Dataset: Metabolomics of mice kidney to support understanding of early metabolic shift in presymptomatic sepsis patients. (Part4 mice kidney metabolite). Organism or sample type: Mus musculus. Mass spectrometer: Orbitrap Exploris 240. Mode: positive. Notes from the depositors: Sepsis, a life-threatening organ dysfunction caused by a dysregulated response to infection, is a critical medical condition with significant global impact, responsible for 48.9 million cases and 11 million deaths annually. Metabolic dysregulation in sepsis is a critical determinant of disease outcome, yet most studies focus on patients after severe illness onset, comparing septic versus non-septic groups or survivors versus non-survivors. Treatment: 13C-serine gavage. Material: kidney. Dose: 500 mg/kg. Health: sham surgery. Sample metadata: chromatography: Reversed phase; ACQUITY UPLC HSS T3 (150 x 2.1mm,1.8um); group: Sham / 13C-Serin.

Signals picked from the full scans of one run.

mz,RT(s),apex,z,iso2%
267.059,277,1.2e6,1,-
113.035,277,1.1e6,-,-
245.077,277,3.1e5,-,-
118.123,277,2.7e5,-,-
154.123,277,2.3e5,-,-
172.147,277,1.3e5,-,-
221.095,277,1.1e6,1,-
217.118,277,2.5e5,-,-
150.058,277,1.7e5,-,-
69.045,278,5.0e5,-,-
232.129,279,7.3e5,-,-
214.119,279,5.9e5,-,-
215.103,279,5.3e5,-,-
278.117,279,4.3e5,-,-
267.145,279,2.9e5,-,-
235.119,279,1.5e5,-,-
86.060,279,2.4e5,-,-
259.104,279,2.1e5,-,-
287.669,279,2.0e5,-,-
196.181,280,5.7e5,-,-
112.050,280,3.0e5,-,-
373.256,280,3.0e5,-,-
383.139,281,5.4e5,-,-
210.112,281,1.8e5,1,-
252.123,281,1.4e5,-,-
250.144,281,1.3e5,-,-
359.204,282,6.7e5,-,-
117.959,283,1.1e6,-,-
303.166,283,2.8e5,-,-
202.004,283,2.0e5,-,-
325.148,283,1.7e5,-,-
357.250,283,1.4e5,-,-
114.066,283,1.3e5,-,-
80.049,283,1.0e6,-,-
307.025,283,9.8e5,1,50
345.028,283,5.8e5,-,-
347.028,283,4.8e5,-,-
222.980,283,4.0e5,-,-
145.037,283,3.6e5,-,-
365.174,283,3.3e5,-,-
79.042,283,2.9e5,-,-
96.044,283,2.4e5,-,-
368.911,283,2.3e5,-,-
240.991,283,2.3e5,-,-
119.959,283,1.9e5,-,-
386.921,283,1.5e5,-,-
185.165,284,1.4e6,1,-
215.139,284,1.2e6,1,-
90.055,284,1.5e5,-,-
203.103,284,1.3e5,-,-
118.086,285,9.5e5,1,-
374.240,285,5.8e5,1,-
269.161,285,5.4e5,-,-
258.174,285,4.9e5,-,-
251.106,285,3.6e5,-,-
294.181,286,1.4e6,1,-
271.140,286,1.2e6,-,-
394.207,286,2.4e5,-,-
500.319,286,1.5e5,-,-
303.180,286,1.5e5,-,-
286.187,287,3.6e5,-,-
166.072,288,6.7e5,-,-
233.113,288,5.3e5,-,-
264.144,288,4.2e5,1,-
303.145,288,4.2e5,1,-
427.230,288,1.9e5,-,-
246.134,288,1.5e5,-,-
388.173,288,2.6e5,-,-
359.240,288,1.7e5,-,-
69.045,289,4.8e5,-,-
229.155,289,3.3e5,-,-
72.044,289,2.3e5,-,-
114.055,289,1.7e5,-,-
397.124,290,3.9e5,-,-
236.128,290,3.6e5,1,-
410.216,290,1.5e5,-,-
156.138,290,3.7e5,-,-
384.188,290,1.3e5,-,-
260.149,291,1.4e6,-,-
388.219,291,1.9e5,-,-
252.159,292,9.1e5,1,-
215.103,292,4.7e5,-,-
359.265,292,3.9e5,-,-
296.135,292,2.0e5,-,-
205.118,292,1.1e6,-,-
256.097,292,2.2e5,-,-
366.693,292,2.1e5,2,-
306.166,292,1.8e5,-,-
407.251,292,1.8e5,-,-
288.155,292,1.4e5,-,-
104.071,292,1.3e5,-,-
317.218,292,1.3e5,-,-
129.055,293,3.0e5,-,-
415.194,293,1.5e5,2,-
196.097,294,1.1e6,-,-
351.133,294,1.4e5,-,-
435.202,295,1.1e6,1,-
293.675,295,3.5e5,-,-
359.240,295,2.4e5,-,-
261.144,295,1.5e6,-,-
